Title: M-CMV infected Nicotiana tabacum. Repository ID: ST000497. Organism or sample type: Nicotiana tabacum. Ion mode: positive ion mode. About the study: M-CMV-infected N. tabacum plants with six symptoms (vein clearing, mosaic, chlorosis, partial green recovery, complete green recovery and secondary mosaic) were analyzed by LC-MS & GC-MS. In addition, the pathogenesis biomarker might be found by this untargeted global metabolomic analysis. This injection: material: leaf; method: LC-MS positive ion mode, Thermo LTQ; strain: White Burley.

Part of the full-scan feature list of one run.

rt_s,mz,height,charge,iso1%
342,699.7,1.3e5,-,-
342,701.6,1.1e5,-,-
342,797.9,1.0e5,1,66
342,792.5,8.8e4,1,55
342,785.8,2.6e5,1,55
343,601.6,5.1e5,1,42
343,600.8,1.6e5,-,-
343,829.8,5.9e5,1,49
343,256.4,3.3e5,1,19
343,915.9,1.4e5,1,70
344,306.1,3.0e5,1,20
344,289.3,2.3e5,1,30
344,357.4,1.3e5,1,28
344,271.3,1.3e5,1,19
344,824.5,1.3e5,1,55
344,317.4,8.0e4,1,30
344,880.7,1.0e5,-,-
344,684.3,9.7e4,1,52
344,881.9,9.6e4,-,-
345,975.9,2.0e5,1,47
345,827.8,1.6e5,-,-
345,783.8,3.0e5,1,48
345,785.8,2.0e5,1,48
345,846.8,1.0e5,1,55
345,970.3,7.7e4,-,-
345,282.4,1.7e5,1,21
346,353.4,2.8e5,1,19
347,348.2,2.8e5,1,26
347,777.9,2.6e5,1,65
347,772.5,1.5e5,1,38
348,601.6,4.8e5,1,36
348,827.8,1.5e5,1,55
348,973.8,1.3e5,1,50
348,228.2,1.0e5,1,18
348,787.8,9.9e4,1,40
349,609.5,1.6e5,1,37
350,941.9,1.5e5,1,54
350,935.9,9.8e4,-,-
350,585.6,9.0e4,1,29
351,771.8,9.8e5,1,49
